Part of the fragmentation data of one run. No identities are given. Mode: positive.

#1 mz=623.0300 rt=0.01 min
|mass/charge|I(rel)|
|---|---|
|393.9677|21.93|
|540.0016|67.01|
|623.0316|100.00|

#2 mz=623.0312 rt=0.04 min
|mass/charge|I(rel)|
|---|---|
|455.9878|24.84|
|540.0097|53.43|
|623.0332|100.00|

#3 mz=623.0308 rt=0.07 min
|mass/charge|I(rel)|
|---|---|
|415.9764|18.21|
|477.9791|18.32|
|540.0068|65.64|
|623.0342|100.00|

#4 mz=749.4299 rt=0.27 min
|mass/charge|I(rel)|
|---|---|
|116.0907|11.77|
|158.0975|29.47|
|159.1003|2.42|
|416.2532|2.06|
|434.2585|3.92|
|573.3439|14.07|
|574.3466|6.27|
|591.3521|100.00|
|592.3561|32.25|
|593.3520|9.78|
|749.4274|69.68|

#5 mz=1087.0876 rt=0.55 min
|mass/charge|I(rel)|
|---|---|
|120.0802|4.00|
|166.0832|14.16|
|922.0101|100.00|
|922.1633|4.25|
|923.0079|17.36|
|925.0109|3.75|

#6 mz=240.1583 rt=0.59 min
|mass/charge|I(rel)|
|---|---|
|91.0526|46.58|
|93.0672|17.53|
|103.0521|30.64|
|105.0536|7.31|
|117.0552|6.92|
|118.0642|10.44|
|120.0787|32.76|
|121.0627|73.68|
|122.0675|9.38|
|130.0639|67.19|
|131.0464|14.82|
|131.0700|11.49|
|133.0502|74.85|
|134.0543|11.85|
|146.0580|9.25|
|147.0672|10.10|
|148.0739|100.00|
|149.0763|12.29|

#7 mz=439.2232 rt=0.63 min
|mass/charge|I(rel)|
|---|---|
|84.0776|18.74|
|110.0705|41.65|
|120.0787|15.99|
|129.1005|35.40|
|136.0724|21.41|
|143.1167|21.96|
|155.0786|18.25|
|171.1119|17.10|
|199.1074|22.85|
|209.1017|23.36|
|213.0839|17.74|
|215.1366|100.00|
|227.1017|16.42|
|235.1156|18.86|
|240.1327|16.99|
|354.1705|64.26|
|354.6698|20.81|
|436.2636|26.10|

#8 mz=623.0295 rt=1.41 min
|mass/charge|I(rel)|
|---|---|
|104.0478|14.10|
|217.0870|15.09|
|247.9921|21.06|
|248.9753|21.40|
|262.8871|12.93|
|311.9389|13.76|
|327.1493|15.92|
|350.9527|16.92|
|413.9707|18.07|
|422.1784|17.25|
|426.9939|15.76|
|476.0140|14.75|
|477.9965|25.21|
|478.9685|19.57|
|540.0030|100.00|
|558.0112|26.20|
|609.3328|14.26|
|623.0341|99.85|

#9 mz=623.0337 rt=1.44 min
|mass/charge|I(rel)|
|---|---|
|102.0499|15.52|
|130.0861|11.81|
|147.9590|12.09|
|252.9241|13.74|
|290.9293|9.62|
|345.2107|10.03|
|356.6607|15.66|
|415.9686|17.17|
|455.9946|13.46|
|456.9799|13.33|
|475.9897|11.95|
|477.9890|10.85|
|478.0380|15.79|
|540.0013|74.88|
|541.0081|10.85|
|558.0121|25.27|
|558.0563|10.99|
|623.0292|100.00|

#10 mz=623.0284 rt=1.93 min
|mass/charge|I(rel)|
|---|---|
|202.1290|16.09|
|206.0123|12.99|
|209.0720|15.31|
|224.1096|14.93|
|289.9479|22.28|
|331.9469|15.70|
|365.8097|12.40|
|394.1927|20.74|
|442.9691|21.90|
|457.9852|25.78|
|475.9902|21.90|
|477.9999|20.54|
|540.0066|100.00|
|541.0172|15.89|
|543.0037|16.28|
|558.0117|35.66|
|586.9048|14.34|
|623.0306|94.34|

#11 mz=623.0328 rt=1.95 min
|mass/charge|I(rel)|
|---|---|
|185.9446|13.23|
|190.9798|11.21|
|191.9646|12.42|
|275.9237|13.50|
|354.9382|16.47|
|393.9757|24.29|
|396.0101|12.15|
|413.9692|50.22|
|455.9929|39.14|
|474.7874|14.04|
|475.9914|31.73|
|477.9875|18.09|
|487.9933|11.88|
|540.0114|82.59|
|541.0157|16.33|
|558.0215|32.12|
|621.2905|12.02|
|623.0306|100.00|

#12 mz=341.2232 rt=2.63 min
|mass/charge|I(rel)|
|---|---|
|83.0591|14.55|
|93.0418|7.61|
|110.0696|100.00|
|113.0685|7.81|
|129.1001|11.13|
|185.0890|9.83|
|185.1249|14.55|
|186.1317|9.44|
|191.1186|10.98|
|226.1409|15.37|
|228.2006|8.86|
|236.1752|11.76|
|254.1804|8.19|
|259.1461|9.97|
|274.2133|10.26|
|278.1225|7.61|
|280.1650|44.65|
|315.2019|7.66|

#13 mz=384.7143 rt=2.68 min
|mass/charge|I(rel)|
|---|---|
|116.0679|15.08|
|129.0638|16.43|
|129.1014|32.18|
|147.1086|17.68|
|155.0815|38.65|
|172.0631|15.84|
|173.0917|28.98|
|183.1489|37.67|
|193.0951|13.33|
|211.1460|19.90|
|235.1296|13.62|
|244.1649|100.00|
|258.1424|12.76|
|276.1544|12.18|
|277.1357|14.78|
|325.1788|18.16|
|341.1909|13.23|
|358.2052|15.55|

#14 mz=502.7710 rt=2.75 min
|mass/charge|I(rel)|
|---|---|
|129.1003|62.60|
|143.1171|16.55|
|197.1255|31.62|
|200.1039|16.26|
|229.1512|19.90|
|240.1319|52.20|
|243.1304|44.85|
|244.0920|19.52|
|260.1971|34.59|
|263.1415|22.79|
|358.1949|20.04|
|369.1750|62.65|
|385.2039|17.52|
|387.1838|19.82|
|400.2065|28.37|
|408.7204|30.37|
|500.1947|23.61|
|500.2693|100.00|

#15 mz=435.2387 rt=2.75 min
|mass/charge|I(rel)|
|---|---|
|102.0526|15.39|
|129.0673|11.10|
|129.0970|11.76|
|132.0993|13.12|
|173.0932|17.91|
|183.1492|10.75|
|185.0924|20.03|
|187.1093|12.72|
|201.0858|15.94|
|203.0647|10.60|
|203.1019|100.00|
|211.1452|17.71|
|215.1356|13.32|
|231.0965|55.27|
|244.1631|57.62|
|325.1809|17.81|
|358.2058|22.25|
|396.2231|16.20|

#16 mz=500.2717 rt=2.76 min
|mass/charge|I(rel)|
|---|---|
|84.0787|34.57|
|110.0698|22.28|
|129.1001|100.00|
|136.0728|18.07|
|187.1044|22.63|
|189.1194|16.85|
|197.1258|32.54|
|215.1413|23.43|
|222.1225|40.26|
|240.1329|56.49|
|243.1312|26.39|
|251.1144|17.63|
|268.1357|19.56|
|286.1420|16.93|
|369.1758|45.36|
|370.1747|16.66|
|498.2997|27.20|
|500.2716|35.25|

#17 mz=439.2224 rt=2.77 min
|mass/charge|I(rel)|
|---|---|
|110.0685|41.58|
|129.0988|16.59|
|136.0726|15.62|
|143.1162|20.47|
|171.1119|21.52|
|199.1052|18.01|
|215.1377|97.66|
|221.1033|12.16|
|227.1018|20.98|
|267.1088|27.71|
|334.1823|15.54|
|354.1710|100.00|
|354.6722|29.96|
|355.1689|25.15|
|356.1455|26.73|
|396.1467|25.71|
|397.1508|13.00|
|424.1490|14.75|

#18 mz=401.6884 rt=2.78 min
|mass/charge|I(rel)|
|---|---|
|86.0919|19.40|
|102.0524|42.36|
|110.0695|100.00|
|129.0999|39.14|
|132.1002|30.15|
|136.0733|22.33|
|143.1134|17.97|
|156.0720|20.29|
|166.0753|17.08|
|197.1219|17.26|
|229.1562|28.30|
|230.1548|20.19|
|231.1643|21.62|
|237.1328|19.57|
|239.1081|17.26|
|267.1051|23.57|
|286.1798|26.88|
|292.1375|21.18|

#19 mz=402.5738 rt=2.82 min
|mass/charge|I(rel)|
|---|---|
|110.0694|100.00|
|115.0825|17.11|
|120.0783|21.04|
|129.0998|72.66|
|130.0999|19.82|
|136.0734|72.75|
|157.1314|28.64|
|165.0515|18.08|
|173.1266|18.52|
|197.1254|31.62|
|201.1232|25.93|
|209.1394|17.55|
|222.1191|17.64|
|226.1188|21.92|
|241.1275|19.13|
|254.1455|18.16|
|275.1226|41.14|
|373.2260|17.64|

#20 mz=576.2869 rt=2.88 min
|mass/charge|I(rel)|
|---|---|
|110.0690|15.77|
|129.1011|6.63|
|130.0843|3.92|
|147.1122|6.97|
|185.0901|3.49|
|234.1424|7.67|
|320.1691|13.92|
|321.1751|15.41|
|348.1667|34.40|
|349.1653|6.15|
|457.2845|3.46|
|471.2386|4.11|
|471.7427|6.23|
|560.2493|4.62|
|567.7892|4.97|
|573.3185|3.46|
|574.3232|4.43|
|576.2876|100.00|

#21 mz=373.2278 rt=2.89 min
|mass/charge|I(rel)|
|---|---|
|84.0804|11.18|
|86.0935|10.35|
|129.0997|100.00|
|132.0999|19.23|
|156.1002|11.99|
|173.1270|17.71|
|185.0513|9.75|
|186.1250|8.51|
|197.1262|15.98|
|201.1212|46.83|
|215.1391|14.69|
|229.1566|9.51|
|231.0579|8.64|
|240.1329|21.96|
|241.1284|8.54|
|243.1699|8.58|
|260.1942|29.15|
|371.2321|9.23|

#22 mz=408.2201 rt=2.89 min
|mass/charge|I(rel)|
|---|---|
|110.0688|38.87|
|129.0989|92.09|
|132.0981|31.54|
|136.0715|32.50|
|143.1149|18.30|
|165.0504|18.66|
|181.0589|27.88|
|201.1206|100.00|
|227.1113|25.24|
|229.1178|27.88|
|229.1510|38.06|
|237.1344|20.13|
|240.1323|24.96|
|263.1319|19.25|
|324.1443|17.71|
|358.1783|21.15|
|369.1526|23.28|
|386.1758|67.72|

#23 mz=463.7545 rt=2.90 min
|mass/charge|I(rel)|
|---|---|
|86.0942|8.95|
|110.0683|5.70|
|120.0777|11.81|
|132.1003|8.17|
|136.0732|8.79|
|166.0865|5.93|
|201.1235|7.86|
|213.0854|5.75|
|215.1375|100.00|
|216.1398|9.36|
|229.1512|5.22|
|235.1107|7.58|
|247.1242|6.13|
|263.1399|8.70|
|297.1510|5.24|
|298.1510|5.47|
|334.0471|6.39|
|366.1813|6.76|

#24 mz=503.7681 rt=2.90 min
|mass/charge|I(rel)|
|---|---|
|86.0991|18.60|
|113.0677|24.66|
|118.0832|24.82|
|120.0774|37.65|
|129.1012|40.06|
|147.1089|29.57|
|157.1314|24.27|
|185.1263|31.15|
|187.1033|22.56|
|197.1272|16.24|
|229.1530|38.18|
|272.1591|24.66|
|294.1805|40.23|
|295.1825|21.68|
|299.1679|17.83|
|317.1825|18.54|
|502.2675|19.31|
|503.7695|100.00|

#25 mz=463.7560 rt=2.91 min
|mass/charge|I(rel)|
|---|---|
|86.0946|18.36|
|116.0661|10.48|
|120.0789|30.54|
|136.0758|14.89|
|150.0564|14.50|
|156.0765|8.01|
|173.1282|10.71|
|184.0652|9.57|
|197.1255|7.98|
|201.1230|19.92|
|202.0782|8.18|
|215.1372|100.00|
|216.1391|10.71|
|221.1012|13.07|
|230.0827|8.66|
|233.0913|7.95|
|244.1273|11.88|
|357.1853|12.46|

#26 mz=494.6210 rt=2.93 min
|mass/charge|I(rel)|
|---|---|
|110.0710|17.00|
|120.0743|20.18|
|129.0992|47.39|
|132.0994|21.88|
|136.0742|22.40|
|169.0967|20.03|
|182.0769|16.48|
|185.1617|16.48|
|187.1024|34.81|
|215.1386|45.61|
|230.1094|34.52|
|236.1357|17.00|
|237.1218|16.48|
|242.1497|18.70|
|268.1365|29.42|
|386.1770|29.49|
|456.2924|100.00|
|457.3007|38.43|

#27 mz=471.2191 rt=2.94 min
|mass/charge|I(rel)|
|---|---|
|88.0353|15.09|
|129.1006|47.49|
|159.0884|15.28|
|197.1288|20.84|
|203.0616|17.46|
|212.1011|31.62|
|219.1271|13.01|
|229.1188|13.20|
|229.1541|53.22|
|231.0607|22.58|
|243.1326|13.59|
|244.0907|31.05|
|244.1214|16.92|
|256.1284|100.00|
|273.1544|55.47|
|325.1811|16.25|
|386.2456|13.49|
|442.1508|13.29|

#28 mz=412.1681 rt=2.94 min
|mass/charge|I(rel)|
|---|---|
|84.0788|30.37|
|86.0923|19.68|
|110.0701|30.52|
|120.0771|16.96|
|129.0986|61.82|
|136.0748|27.95|
|147.1136|16.35|
|159.0917|33.45|
|170.0578|40.19|
|181.0580|16.14|
|182.0783|26.46|
|187.1049|18.24|
|201.1230|100.00|
|215.1373|20.91|
|229.1522|46.36|
|258.1457|16.91|
|265.0976|16.81|
|357.2534|21.68|

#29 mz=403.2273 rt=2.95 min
|mass/charge|I(rel)|
|---|---|
|86.0930|21.39|
|110.0691|46.00|
|120.0790|24.62|
|129.1003|100.00|
|136.0744|46.36|
|143.1143|25.85|
|165.0538|27.08|
|173.1293|46.58|
|187.1086|18.86|
|199.1757|21.89|
|201.1229|18.65|
|217.0812|21.39|
|226.1505|16.70|
|233.1490|22.61|
|239.1131|22.03|
|240.1320|42.04|
|241.1370|21.46|
|288.2072|17.14|

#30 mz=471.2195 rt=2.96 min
|mass/charge|I(rel)|
|---|---|
|86.0985|22.06|
|120.0777|28.88|
|129.1004|39.36|
|136.0724|29.49|
|173.0905|23.27|
|197.1279|25.34|
|200.1402|26.29|
|201.1227|26.12|
|210.1183|23.27|
|212.1018|57.96|
|212.1422|37.62|
|215.1364|42.14|
|229.1549|100.00|
|244.0952|25.68|
|244.1262|66.46|
|256.1260|78.91|
|257.1309|30.10|
|273.1525|63.48|

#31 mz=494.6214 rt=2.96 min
|mass/charge|I(rel)|
|---|---|
|86.0933|32.57|
|120.0777|47.96|
|129.1022|66.01|
|136.0718|38.97|
|169.0976|46.67|
|173.1259|40.13|
|197.1277|43.72|
|201.1195|35.12|
|215.1367|69.27|
|237.1203|35.38|
|243.1299|41.43|
|267.1294|33.21|
|268.1378|57.85|
|293.1161|33.86|
|314.1689|39.36|
|456.2912|100.00|
|457.2974|37.06|
|492.2866|33.08|

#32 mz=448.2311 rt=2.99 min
|mass/charge|I(rel)|
|---|---|
|86.0940|18.79|
|118.0825|17.52|
|120.0790|24.78|
|129.1004|29.71|
|132.0995|28.25|
|143.1189|25.51|
|147.1133|18.86|
|159.0883|19.38|
|173.1245|47.51|
|187.1406|18.79|
|198.0895|29.59|
|201.1214|54.35|
|203.0995|100.00|
|219.1335|34.30|
|231.1694|19.25|
|243.1357|25.24|
|386.2392|16.78|
|392.2206|24.91|

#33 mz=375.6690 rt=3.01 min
|mass/charge|I(rel)|
|---|---|
|84.0786|22.28|
|86.0943|22.92|
|110.0688|18.63|
|115.0848|22.09|
|120.0780|48.58|
|129.0998|100.00|
|147.1141|21.92|
|169.0586|18.54|
|185.0529|43.75|
|203.0662|30.96|
|205.1180|19.81|
|215.1387|29.13|
|240.1293|41.92|
|241.1278|21.46|
|243.1677|23.29|
|258.1454|22.83|
|260.2013|20.73|
|371.2332|19.27|

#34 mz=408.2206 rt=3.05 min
|mass/charge|I(rel)|
|---|---|
|86.0952|19.62|
|110.0688|9.81|
|120.0783|12.38|
|129.1012|12.09|
|132.1001|21.23|
|136.0734|20.12|
|143.1184|22.63|
|182.0793|8.26|
|187.1061|9.36|
|189.1264|13.38|
|197.1290|11.47|
|201.1212|96.88|
|272.1292|20.72|
|358.1802|23.50|
|359.1898|9.23|
|369.1504|9.23|
|386.1767|100.00|
|387.1806|12.50|

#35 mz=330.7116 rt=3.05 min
|mass/charge|I(rel)|
|---|---|
|110.0717|22.73|
|112.0832|31.54|
|120.0800|60.45|
|129.0991|93.12|
|136.0721|71.58|
|147.1124|29.69|
|156.0755|100.00|
|157.1082|27.44|
|174.0875|20.95|
|174.1315|27.44|
|201.1269|28.25|
|215.1393|76.66|
|237.1196|36.18|
|244.1667|26.73|
|245.1251|29.49|
|253.1306|25.93|
|268.1785|33.25|
|285.2021|76.90|

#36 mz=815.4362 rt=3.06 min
|mass/charge|I(rel)|
|---|---|
|201.1261|12.93|
|215.1420|15.92|
|227.1040|14.98|
|236.1317|14.23|
|243.1361|17.98|
|287.1330|20.51|
|310.1582|12.36|
|403.1782|18.73|
|501.2424|15.08|
|527.2249|19.57|
|576.3059|16.76|
|588.2603|14.23|
|671.8366|15.82|
|798.3811|12.36|
|812.3934|13.39|
|813.3851|22.85|
|813.4702|20.51|
|815.4363|100.00|

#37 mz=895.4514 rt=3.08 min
|mass/charge|I(rel)|
|---|---|
|203.1032|8.61|
|215.1451|5.93|
|221.0903|7.02|
|229.1222|11.89|
|243.1508|6.90|
|244.1283|5.52|
|369.1772|10.31|
|413.2431|8.73|
|425.2266|5.56|
|465.2162|6.98|
|483.2147|10.80|
|580.2714|9.21|
|652.7951|5.36|
|666.3640|10.23|
|676.3438|8.52|
|693.3583|36.33|
|694.3646|14.65|
|895.4478|100.00|

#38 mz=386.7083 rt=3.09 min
|mass/charge|I(rel)|
|---|---|
|110.0695|100.00|
|120.0788|40.36|
|129.0997|76.86|
|132.0994|32.76|
|136.0734|64.21|
|137.0795|22.68|
|155.0770|22.95|
|159.0890|21.96|
|201.1199|31.35|
|211.1215|23.22|
|215.1380|56.15|
|216.1375|25.27|
|229.1507|58.59|
|243.1304|19.82|
|251.1038|40.26|
|263.1386|20.36|
|278.1550|40.26|
|310.1790|38.40|

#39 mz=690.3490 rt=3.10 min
|mass/charge|I(rel)|
|---|---|
|129.1008|14.65|
|173.0882|9.29|
|185.0896|39.67|
|185.1252|15.76|
|229.1563|11.79|
|251.1029|17.87|
|256.1659|13.59|
|268.1262|25.12|
|284.1224|9.01|
|286.1385|11.54|
|338.1408|14.94|
|357.1794|17.91|
|399.1682|17.83|
|417.1802|14.01|
|435.1900|100.00|
|506.2309|18.91|
|535.2506|9.04|
|688.3860|15.33|

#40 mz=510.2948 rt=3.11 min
|mass/charge|I(rel)|
|---|---|
|110.0696|41.91|
|120.0788|16.39|
|132.0984|17.27|
|136.0735|18.85|
|169.0945|20.04|
|187.1049|14.77|
|197.1255|19.06|
|201.1229|19.34|
|215.1389|31.35|
|223.1512|36.71|
|229.1162|17.32|
|229.1489|24.33|
|242.1498|24.28|
|243.1331|25.74|
|245.0750|13.30|
|251.1484|100.00|
|267.1042|16.61|
|361.1970|14.28|

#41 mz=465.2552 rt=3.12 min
|mass/charge|I(rel)|
|---|---|
|86.0938|52.00|
|102.0530|20.81|
|110.0693|42.72|
|120.0791|70.80|
|129.1013|40.43|
|136.0731|54.25|
|157.0571|25.00|
|159.1117|26.12|
|166.0871|32.62|
|202.0806|30.05|
|215.1376|100.00|
|228.1343|31.05|
|243.1301|30.79|
|244.0910|22.11|
|265.1541|33.18|
|281.1441|21.96|
|349.1483|21.96|
|454.2432|33.91|

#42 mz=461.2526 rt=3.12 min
|mass/charge|I(rel)|
|---|---|
|110.0669|27.73|
|129.0997|43.92|
|173.1272|21.00|
|187.1442|47.58|
|200.1380|20.48|
|201.1231|92.72|
|215.1358|100.00|
|216.0933|28.71|
|217.0808|23.57|
|219.1357|23.63|
|228.1320|32.25|
|229.1146|64.21|
|231.1042|20.48|
|233.1462|39.58|
|247.1249|26.86|
|330.1601|24.15|
|345.2214|27.22|
|443.2579|21.78|

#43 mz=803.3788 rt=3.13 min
|mass/charge|I(rel)|
|---|---|
|337.1909|17.68|
|339.1281|15.86|
|355.1973|19.17|
|389.1380|19.17|
|415.2527|51.12|
|416.2629|16.80|
|424.2210|37.30|
|472.2801|28.00|
|473.2800|21.19|
|555.2035|19.97|
|559.3094|29.69|
|658.3047|17.54|
|668.2858|76.81|
|686.2950|39.48|
|687.3065|22.94|
|785.3640|19.91|
|801.4276|18.08|
|803.3748|100.00|

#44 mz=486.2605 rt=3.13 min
|mass/charge|I(rel)|
|---|---|
|102.0505|25.73|
|110.0700|25.95|
|120.0783|30.00|
|129.1031|36.40|
|132.0768|22.57|
|136.0695|30.52|
|183.1469|28.83|
|197.1294|38.96|
|201.1211|100.00|
|215.1372|39.55|
|229.1184|49.63|
|229.1537|46.24|
|243.1301|86.62|
|244.1021|23.08|
|244.1314|22.06|
|246.1458|25.81|
|259.0891|26.39|
|376.2028|20.14|

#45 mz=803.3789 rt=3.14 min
|mass/charge|I(rel)|
|---|---|
|311.1325|23.85|
|327.2081|29.03|
|329.1419|18.99|
|355.2004|20.26|
|415.2520|75.20|
|416.2513|21.23|
|424.2136|27.37|
|472.2836|32.74|
|555.2002|24.74|
|559.3004|26.54|
|640.2941|27.81|
|650.2804|31.08|
|658.3058|27.10|
|668.2867|79.35|
|669.2900|40.41|
|686.3010|47.71|
|801.4154|22.89|
|803.3784|100.00|

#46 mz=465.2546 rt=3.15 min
|mass/charge|I(rel)|
|---|---|
|86.0931|17.24|
|120.0781|100.00|
|166.0842|32.71|
|174.0871|30.30|
|184.0740|15.49|
|201.1242|16.59|
|202.0790|28.39|
|207.1091|20.52|
|215.1387|43.65|
|235.1063|17.69|
|243.1301|27.98|
|244.1268|16.72|
|263.1336|21.25|
|265.1544|54.39|
|331.1423|44.19|
|332.1253|18.32|
|349.1486|29.71|
|462.2416|17.92|

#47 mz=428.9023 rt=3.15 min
|mass/charge|I(rel)|
|---|---|
|86.0956|17.90|
|120.0787|14.10|
|124.0834|17.94|
|129.1009|42.21|
|143.1129|18.15|
|157.1335|21.50|
|173.1296|20.12|
|182.0771|14.84|
|183.1124|15.14|
|185.1263|15.48|
|186.0861|17.55|
|187.1412|14.45|
|201.1216|46.70|
|215.1380|100.00|
|229.1175|21.64|
|229.1526|84.86|
|243.1294|24.01|
|292.1635|14.10|

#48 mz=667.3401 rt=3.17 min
|mass/charge|I(rel)|
|---|---|
|129.1021|19.85|
|136.0719|11.55|
|182.0785|9.01|
|201.1194|9.31|
|203.1007|7.54|
|213.0857|10.09|
|226.1183|12.30|
|229.1163|8.80|
|230.1125|100.00|
|231.1141|10.99|
|297.1545|57.18|
|325.1505|23.23|
|326.1451|7.48|
|340.1872|6.20|
|343.1947|8.05|
|438.2322|10.57|
|583.2868|6.70|
|610.6163|6.85|

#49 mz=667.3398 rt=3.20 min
|mass/charge|I(rel)|
|---|---|
|127.0836|7.53|
|129.1001|6.62|
|132.0983|6.93|
|136.0723|6.35|
|155.0782|5.06|
|213.0826|6.55|
|217.1001|5.37|
|227.0684|5.90|
|229.1516|6.09|
|230.1114|100.00|
|263.1355|7.51|
|297.1580|28.52|
|298.1588|9.93|
|324.1210|5.28|
|325.1483|23.89|
|343.1937|12.35|
|438.2341|9.55|
|527.7411|6.45|

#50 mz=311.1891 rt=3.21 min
|mass/charge|I(rel)|
|---|---|
|84.0789|10.11|
|86.0939|21.94|
|110.0697|100.00|
|120.0786|9.38|
|129.0992|20.35|
|136.0794|8.61|
|138.0630|11.98|
|157.1319|24.57|
|162.1001|33.23|
|166.0586|28.83|
|181.1063|22.91|
|207.1205|22.02|
|209.1014|30.98|
|210.1599|5.34|
|219.0853|6.05|
|235.1174|75.00|
|236.1191|6.31|
|306.1561|5.80|

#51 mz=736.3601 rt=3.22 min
|mass/charge|I(rel)|
|---|---|
|115.0841|27.54|
|215.1350|19.21|
|223.1552|23.89|
|244.0944|28.52|
|285.1519|27.69|
|301.1124|25.12|
|306.1460|19.73|
|397.1689|32.54|
|414.1951|42.02|
|424.1480|19.29|
|509.2288|36.65|
|528.2739|24.60|
|537.2271|30.05|
|554.2534|34.01|
|693.3534|63.53|
|719.3355|63.82|
|720.3269|25.29|
|736.3590|100.00|

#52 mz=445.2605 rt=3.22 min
|mass/charge|I(rel)|
|---|---|
|86.0933|32.86|
|110.0701|37.55|
|120.0781|49.05|
|129.1007|60.40|
|132.0997|29.17|
|136.0731|38.99|
|173.1265|29.71|
|185.1645|28.22|
|187.1077|47.12|
|187.1441|31.05|
|201.0884|25.81|
|201.1217|68.16|
|215.1017|34.77|
|215.1370|60.16|
|229.1522|100.00|
|231.1664|30.62|
|243.1331|37.79|
|245.1862|27.56|

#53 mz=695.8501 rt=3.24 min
|mass/charge|I(rel)|
|---|---|
|110.0684|16.83|
|215.1343|25.22|
|216.0962|26.71|
|244.0924|62.89|
|329.1812|20.28|
|357.1757|41.97|
|497.2315|21.18|
|514.2662|20.86|
|574.2995|18.38|
|596.2917|18.38|
|613.3319|29.69|
|674.3412|25.46|
|674.8510|35.23|
|684.3682|19.95|
|693.6728|17.22|
|693.8051|16.64|
|694.3303|21.77|
|695.8479|100.00|

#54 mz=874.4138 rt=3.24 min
|mass/charge|I(rel)|
|---|---|
|213.0860|10.35|
|215.1380|10.41|
|229.1514|9.14|
|230.1160|8.64|
|284.1245|16.66|
|353.1700|8.79|
|383.1848|12.93|
|385.1601|10.96|
|401.1995|100.00|
|402.2080|33.08|
|403.2035|8.79|
|438.1954|14.65|
|456.2015|17.13|
|502.2462|12.78|
|553.2700|15.81|
|757.3518|8.84|
|872.4316|10.25|
|874.4076|62.35|

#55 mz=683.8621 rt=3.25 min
|mass/charge|I(rel)|
|---|---|
|129.0988|9.45|
|215.1012|5.88|
|229.1448|6.50|
|230.1118|9.40|
|286.1769|5.62|
|387.2164|6.06|
|399.2494|6.12|
|470.2879|14.10|
|474.2518|6.44|
|483.2106|6.41|
|494.3017|5.76|
|497.2823|6.20|
|617.8071|5.50|
|674.3788|8.95|
|675.3567|8.04|
|681.3243|6.09|
|682.3280|14.42|
|683.8596|100.00|

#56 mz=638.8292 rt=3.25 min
|mass/charge|I(rel)|
|---|---|
|197.1229|27.47|
|201.1205|32.52|
|215.1368|62.89|
|229.1501|33.30|
|270.1776|38.57|
|382.2016|36.21|
|385.2074|25.22|
|400.2132|41.04|
|414.2338|100.00|
|471.2209|25.90|
|481.2747|27.03|
|499.2836|29.49|
|630.3226|26.12|
|636.2810|42.48|
|636.3215|37.11|
|636.3636|26.25|
|637.3069|29.25|
|638.8247|43.73|

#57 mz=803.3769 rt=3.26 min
|mass/charge|I(rel)|
|---|---|
|280.1647|22.18|
|311.1340|23.16|
|329.1447|27.91|
|337.1878|20.59|
|415.2542|82.52|
|424.2177|41.89|
|442.2273|22.38|
|472.2767|42.16|
|555.2000|35.77|
|559.3077|40.80|
|573.2140|35.45|
|640.2966|21.92|
|650.2720|21.95|
|668.2878|100.00|
|669.2883|29.96|
|686.2996|56.45|
|687.2971|21.18|
|803.3790|81.20|

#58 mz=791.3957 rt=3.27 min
|mass/charge|I(rel)|
|---|---|
|173.0889|8.43|
|185.0901|8.84|
|215.1332|5.75|
|233.0949|7.37|
|243.1295|5.10|
|244.1289|8.02|
|251.1044|9.19|
|268.1301|6.03|
|286.1411|5.34|
|286.1747|27.05|
|287.1776|7.82|
|357.2112|9.79|
|435.1890|100.00|
|436.1911|25.39|
|506.2253|17.42|
|642.3422|8.25|
|789.4313|6.70|
|791.3988|43.24|

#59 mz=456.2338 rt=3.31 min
|mass/charge|I(rel)|
|---|---|
|86.0925|24.93|
|110.0696|32.23|
|120.0788|59.91|
|129.1001|47.39|
|136.0731|43.99|
|197.1232|20.26|
|199.1785|21.40|
|201.1221|20.52|
|209.1009|37.62|
|215.1382|100.00|
|216.1395|23.73|
|228.1344|27.05|
|229.1179|37.70|
|229.1529|88.53|
|231.1676|20.26|
|297.1501|20.70|
|312.1904|23.79|
|337.1768|22.46|

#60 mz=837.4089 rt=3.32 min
|mass/charge|I(rel)|
|---|---|
|215.1365|24.24|
|226.1183|14.32|
|301.1196|16.58|
|441.1702|23.86|
|497.2316|13.64|
|498.2127|14.10|
|515.2457|34.81|
|574.2944|11.68|
|623.2743|11.98|
|629.3234|12.87|
|638.2766|11.51|
|655.2965|12.57|
|672.3325|13.21|
|794.4036|32.08|
|795.4089|13.55|
|820.3805|29.05|
|821.3885|14.61|
|837.4142|100.00|

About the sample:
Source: Homo sapiens
MS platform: maXis
Study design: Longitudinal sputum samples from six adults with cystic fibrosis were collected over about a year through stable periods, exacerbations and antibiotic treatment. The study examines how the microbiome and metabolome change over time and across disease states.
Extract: ethyl acetate and methanol
Clinical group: cystic fibrosis
Method: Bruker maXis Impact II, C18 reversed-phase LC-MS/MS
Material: sputum
Project: Longitudinal CF Sputum Samples
